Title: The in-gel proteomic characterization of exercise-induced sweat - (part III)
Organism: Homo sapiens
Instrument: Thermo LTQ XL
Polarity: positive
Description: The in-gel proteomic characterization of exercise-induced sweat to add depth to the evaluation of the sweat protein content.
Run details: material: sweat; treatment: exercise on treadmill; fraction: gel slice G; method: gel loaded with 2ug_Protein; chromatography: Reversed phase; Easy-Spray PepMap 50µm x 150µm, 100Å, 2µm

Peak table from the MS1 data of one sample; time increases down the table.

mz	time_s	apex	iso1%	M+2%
906.959	2505	6.8e4	-	-
1140.537	2505	5.8e4	48	-
910.439	2505	4.5e4	60	-
1125.564	2514	7.2e4	100	-
871.680	2522	5.7e5	8	-
871.429	2522	5.7e5	79	-
871.179	2522	2.8e5	79	-
1087.577	2522	1.6e5	54	18
544.291	2522	8.4e4	56	-
1198.067	2522	6.2e4	138	-
1161.237	2522	4.8e4	131	-
1028.981	2547	6.2e4	-	-
1206.586	2563	5.3e4	119	-
980.790	2563	4.5e4	-	-
1022.541	2572	5.3e4	111	-
868.910	2580	2.1e5	-	-
980.521	2589	6.2e5	59	-
1028.472	2589	1.4e5	115	-
805.433	2589	1.2e5	-	-
875.920	2589	5.2e4	-	-
958.016	2606	5.7e4	-	-
902.064	2622	1.1e5	-	-
901.864	2622	1.0e5	-	-
902.266	2622	9.0e4	-	-
902.464	2622	4.9e4	-	-
901.664	2630	7.5e4	26	-
975.792	2638	5.7e4	-	-
1116.179	2647	1.8e5	-	-
1115.979	2647	1.7e5	-	-
1116.379	2647	1.5e5	-	-
1116.781	2647	5.7e4	-	-
801.740	2655	4.6e5	129	-
930.150	2655	2.8e5	104	-
929.983	2655	1.8e5	185	-
1196.604	2655	1.5e5	65	-
748.361	2655	7.0e4	34	-
580.271	2655	6.6e4	-	-
547.765	2655	6.3e4	50	-
939.466	2655	4.8e4	-	-
1309.688	2655	4.4e4	80	30
1003.497	2672	2.5e5	104	-
1093.242	2680	6.8e4	187	-
927.484	2689	2.5e6	87	-
1112.980	2689	1.8e6	8	-
927.317	2689	1.5e6	175	-
1112.779	2689	1.4e6	24	-
1113.180	2689	1.3e6	5	-
1112.579	2689	1.0e6	50	-
1113.380	2689	9.8e5	2	-
927.150	2689	5.4e5	-	-
1112.379	2689	3.2e5	-	-
924.647	2689	2.1e5	92	-
1110.582	2689	1.5e5	72	-
924.481	2689	1.3e5	192	-
1110.177	2689	1.3e5	-	-
1116.576	2689	1.2e5	16	-
1109.976	2689	1.1e5	13	-
930.816	2689	1.1e5	-	-
1391.223	2689	1.1e5	-	-
1390.973	2689	1.0e5	-	-
1110.374	2689	1.0e5	-	-
1143.093	2689	8.5e4	72	-
1143.346	2689	8.4e4	-	-
1109.776	2689	7.7e4	-	-
878.434	2689	7.5e4	53	-
1111.334	2689	7.1e4	-	-
1391.473	2689	7.1e4	-	-
1116.977	2689	6.5e4	-	-
1008.541	2689	6.4e4	79	-
795.130	2689	6.0e4	-	-
779.366	2689	5.1e4	-	-
1107.372	2689	4.9e4	-	-
1107.173	2689	4.7e4	-	-
924.313	2689	4.7e4	-	-
991.518	2689	4.5e4	-	-
1109.574	2689	4.5e4	-	-
1117.177	2689	4.4e4	-	-
779.951	2689	4.4e4	55	-
1020.053	2704	8.2e5	108	-
1065.994	2704	5.0e4	-	-
681.039	2704	4.8e4	-	-
799.767	2728	9.4e4	-	-
975.792	2728	7.9e4	-	-
976.126	2728	5.5e4	-	-
1096.064	2795	1.1e5	74	-
1095.813	2795	9.5e4	142	-
920.429	2836	9.6e4	144	-
1096.062	2845	5.9e4	90	-
1096.812	2845	4.4e4	-	-
505.333	3165	9.5e4	25	4
353.247	3355	8.7e4	23	-
424.305	3355	4.5e4	31	-
389.268	3355	4.4e4	-	-
563.375	3417	3.8e5	29	6
541.393	3417	9.7e4	28	6
686.469	3417	8.1e4	40	-
558.420	3417	4.3e4	30	5
371.257	3493	2.7e5	-	-
353.247	3493	6.6e4	-	-
621.417	3501	2.8e6	35	-
